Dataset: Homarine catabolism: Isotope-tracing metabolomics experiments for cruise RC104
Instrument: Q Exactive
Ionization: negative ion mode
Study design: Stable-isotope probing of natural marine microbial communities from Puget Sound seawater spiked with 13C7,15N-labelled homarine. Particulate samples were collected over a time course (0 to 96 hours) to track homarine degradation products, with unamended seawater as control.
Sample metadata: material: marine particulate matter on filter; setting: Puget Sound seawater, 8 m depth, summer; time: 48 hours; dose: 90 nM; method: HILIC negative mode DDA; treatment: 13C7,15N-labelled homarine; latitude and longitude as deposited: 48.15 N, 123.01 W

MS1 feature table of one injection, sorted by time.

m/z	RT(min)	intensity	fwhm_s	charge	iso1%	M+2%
98.9835	10.88	1.3e4	37	-	-	-
148.8627	10.90	1.2e5	53	-	-	-
409.9856	10.90	1.6e4	15	-	-	-
212.8744	10.90	1.6e4	6	-	-	-
173.0446	10.91	1.4e4	11	-	-	-
96.9208	10.93	8.4e4	19	-	-	-
63.9913	10.93	7.6e4	59	-	-	-
173.0810	10.93	4.0e4	24	-	-	-
61.0175	10.93	3.1e4	17	-	-	-
96.9858	10.93	2.5e4	19	-	-	-
169.0062	10.93	2.1e4	52	-	-	-
228.0695	10.93	1.9e4	11	-	-	-
201.0762	10.93	1.5e4	6	-	-	-
92.0492	10.93	1.4e4	18	-	-	-
172.8312	10.96	1.4e4	11	-	-	-
164.8384	10.98	8.2e4	14	-	-	-
172.0719	10.98	1.5e4	12	-	-	-
157.0608	11.00	1.0e5	15	-	-	-
61.0008	11.00	9.7e4	19	-	-	-
128.9979	11.00	3.0e4	54	-	-	-
148.1121	11.00	1.5e4	11	-	-	-
145.0510	11.02	8.1e4	27	-	-	-
120.0555	11.02	4.6e4	20	-	-	-
179.0552	11.02	2.9e4	38	-	-	-
61.9780	11.02	1.8e4	56	-	-	-
303.9795	11.02	1.6e4	6	-	-	-
138.0185	11.02	1.5e4	17	-	-	-
133.0507	11.07	4.2e4	27	-	-	-
214.8584	11.07	4.1e4	17	-	-	-
171.8311	11.07	3.2e4	11	-	-	-
125.0344	11.07	1.5e4	14	-	-	-
72.9918	11.07	1.4e4	28	-	-	-
236.1135	11.08	7.6e4	16	-	-	-
132.0555	11.10	1.1e5	9	-	-	-
61.0169	11.10	4.4e4	6	-	-	-
302.9890	11.10	3.1e4	29	-	-	-
162.0762	11.10	3.0e4	23	-	-	-
396.9116	11.10	2.8e4	14	-	-	-
147.0665	11.10	2.8e4	16	-	-	-
90.0085	11.10	2.8e4	4	-	-	-
105.0445	11.10	2.7e4	10	-	-	-
189.0774	11.10	2.4e4	12	-	-	-
116.0242	11.10	2.0e4	10	-	-	-
172.0620	11.10	2.0e4	7	-	-	-
92.0241	11.12	5.8e4	6	-	-	-
91.0288	11.12	5.2e4	6	-	-	-
122.0348	11.12	4.3e4	12	-	-	-
93.0082	11.12	3.2e4	11	-	-	-
96.9507	11.12	2.8e4	60	-	-	-
172.0274	11.12	2.3e4	18	-	-	-
167.0201	11.12	2.2e4	37	-	-	-
108.0191	11.12	2.1e4	9	-	-	-
152.0456	11.12	1.7e4	7	-	-	-
342.9602	11.12	1.6e4	9	-	-	-
304.9863	11.12	1.6e4	17	-	-	-
256.2359	11.12	1.4e4	15	-	-	-
61.1150	11.14	9.0e4	12	-	-	-
116.0026	11.14	8.3e4	17	-	-	-
288.1032	11.14	5.0e4	13	-	-	-
398.9087	11.14	4.0e4	18	-	-	-
97.2155	11.14	2.6e4	20	-	-	-
312.1299	11.14	2.4e4	16	-	-	-
174.8279	11.14	2.1e4	6	-	-	-
143.0338	11.14	1.8e4	21	-	-	-
202.8596	11.14	1.6e4	13	-	-	-
338.9656	11.15	6.2e4	31	-	-	-
96.9529	11.15	4.4e4	15	-	-	-
273.1203	11.15	4.2e4	22	-	-	-
145.0608	11.15	2.2e4	39	-	-	-
160.0605	11.17	6.6e4	35	-	-	-
166.0744	11.17	3.7e4	21	-	-	-
96.7223	11.17	2.5e4	14	-	-	-
61.0200	11.17	1.4e4	13	-	-	-
112.9843	11.19	7.6e4	23	-	-	-
61.9980	11.19	2.6e4	32	-	-	-
400.9059	11.19	2.6e4	10	-	-	-
191.0553	11.19	1.6e4	17	-	-	-
187.0610	11.19	1.4e4	8	-	-	-
166.0806	11.21	2.3e4	13	-	-	-
287.1094	11.21	1.9e4	13	-	-	-
159.8441	11.21	1.6e4	17	-	-	-
112.9980	11.24	2.8e4	31	-	-	-
212.8744	11.24	2.0e4	19	-	-	-
131.2757	11.24	1.7e4	19	-	-	-
211.2790	11.24	1.6e4	8	-	-	-
128.9179	11.24	1.6e4	24	-	-	-
282.7704	11.24	1.6e4	6	-	-	-
123.6795	11.24	1.6e4	39	-	-	-
76.9577	11.24	1.6e4	11	-	-	-
328.1683	11.24	1.3e4	10	-	-	-
122.0348	11.26	5.2e4	9	-	-	-
100.9697	11.26	4.9e4	41	-	-	-
163.0616	11.26	4.7e4	24	-	-	-
157.0509	11.26	4.5e4	20	-	-	-
171.0667	11.26	4.3e4	5	-	-	-
102.0183	11.26	2.9e4	36	-	-	-
97.9727	11.26	2.3e4	39	-	-	-
150.0661	11.26	1.8e4	10	-	-	-
130.9156	11.26	1.6e4	32	-	-	-
130.5021	11.26	1.5e4	16	-	-	-
148.1121	11.26	1.4e4	14	-	-	-
95.9845	11.26	1.3e4	6	-	-	-
170.9128	11.28	9.6e4	37	-	-	-
110.9332	11.28	7.6e4	28	-	-	-
163.0425	11.28	5.9e4	15	-	-	-
186.0776	11.28	2.2e4	6	-	-	-
345.1301	11.28	1.8e4	26	-	-	-
115.0388	11.29	2.9e4	13	-	-	-
61.1154	11.29	2.7e4	5	-	-	-
188.8470	11.29	2.6e4	25	-	-	-
174.8279	11.29	1.9e4	7	-	-	-
128.8638	11.29	1.4e4	52	-	-	-
96.9207	11.31	5.8e4	7	-	-	-
116.0026	11.31	5.7e4	13	-	-	-
169.9164	11.31	3.2e4	26	-	-	-
228.9521	11.31	2.8e4	3	-	-	-
116.9273	11.31	1.9e4	15	-	-	-
99.9244	11.31	1.6e4	10	-	-	-
243.0982	11.33	8.7e4	15	-	-	-
99.9688	11.33	8.3e4	65	-	-	-
168.8353	11.33	6.6e4	36	-	-	-
61.0362	11.33	3.8e4	17	-	-	-
187.8827	11.33	3.2e4	24	-	-	-
165.0395	11.33	3.2e4	16	-	-	-
172.9101	11.33	3.0e4	20	-	-	-
61.0257	11.33	2.1e4	65	-	-	-
330.0609	11.33	1.6e4	8	-	-	-
218.0325	11.33	1.6e4	27	-	-	-
128.0341	11.34	4.0e4	38	-	-	-
107.0238	11.34	3.3e4	10	-	-	-
93.0081	11.34	2.8e4	10	-	-	-
105.9881	11.34	1.7e4	8	-	-	-
100.0392	11.34	1.7e4	10	-	-	-
123.6569	11.34	1.6e4	13	-	-	-
218.8529	11.34	1.4e4	9	-	-	-
84.0078	11.37	7.2e4	119	-	-	-
61.9839	11.37	3.4e4	15	-	-	-
240.7891	11.37	2.9e4	11	-	-	-
171.9136	11.37	2.4e4	37	-	-	-
215.8591	11.37	2.2e4	19	-	-	-
96.7223	11.37	1.9e4	13	-	-	-
192.8736	11.37	1.5e4	12	-	-	-
61.1150	11.39	8.7e4	11	-	-	-
190.8763	11.39	5.3e4	23	-	-	-
219.9267	11.39	3.0e4	13	-	-	-
238.7921	11.39	2.7e4	16	-	-	-
210.8396	11.39	2.4e4	24	-	-	-
190.8442	11.39	1.8e4	15	-	-	-
211.2788	11.39	1.7e4	6	-	-	-
61.0007	11.40	1.2e5	5	-	-	-
168.9156	11.40	1.1e5	43	-	-	-
186.8818	11.40	9.1e4	27	-	-	-
214.8585	11.40	7.9e4	19	-	-	-
189.8797	11.40	3.7e4	14	-	-	-
186.8499	11.40	2.4e4	18	-	-	-
191.8770	11.40	1.4e4	9	-	-	-
211.9731	11.40	1.3e4	9	-	-	-
242.0795	11.43	1.1e5	12	-	-	-
96.9746	11.43	8.1e4	14	-	-	-
204.8481	11.43	7.2e4	19	-	-	-
212.8612	11.43	6.4e4	29	-	-	-
312.9081	11.43	5.0e4	10	-	-	-
118.0497	11.43	4.8e4	28	-	-	-
136.8797	11.43	4.7e4	50	-	-	-
216.8557	11.43	4.2e4	15	-	-	-
61.9901	11.43	3.9e4	16	-	-	-
217.9296	11.43	3.8e4	13	-	-	-
108.9007	11.43	3.2e4	6	-	-	-
170.8808	11.43	2.3e4	13	-	-	-
130.8603	11.43	1.7e4	44	-	-	-
61.0032	11.43	1.5e4	36	-	-	-
222.8144	11.45	9.4e4	12	-	-	-
225.8122	11.45	6.7e4	9	-	-	-
294.0691	11.45	6.2e4	12	-	-	-
96.9533	11.45	4.9e4	13	-	-	-
74.9606	11.45	4.2e4	14	-	-	-
135.8936	11.45	4.1e4	39	-	-	-
223.8152	11.45	3.3e4	11	-	-	-
115.9197	11.45	3.1e4	13	-	-	-
116.9164	11.45	3.1e4	27	-	-	-
232.9242	11.45	2.8e4	7	-	-	-
132.9529	11.45	2.8e4	11	-	-	-
286.9119	11.45	2.6e4	9	-	-	-
230.8029	11.45	2.4e4	5	-	-	-
242.7863	11.45	2.3e4	29	-	-	-
258.9208	11.45	2.3e4	14	-	-	-
229.8064	11.45	2.1e4	5	-	-	-
205.8489	11.45	1.9e4	13	-	-	-
314.9051	11.45	1.8e4	11	-	-	-
188.8790	11.47	1.2e5	27	-	-	-
130.9561	11.47	8.0e4	11	-	-	-
208.8424	11.47	7.2e4	15	1	26	-
96.9624	11.47	7.0e4	17	-	-	-
186.8904	11.47	3.6e4	18	-	-	-
330.9188	11.47	3.5e4	9	-	-	-
137.9439	11.47	3.4e4	16	-	-	-
155.8646	11.47	3.4e4	14	-	-	-
228.0638	11.47	2.6e4	15	-	-	-
250.8355	11.47	1.8e4	20	-	-	-
61.0021	11.47	1.8e4	17	-	-	-
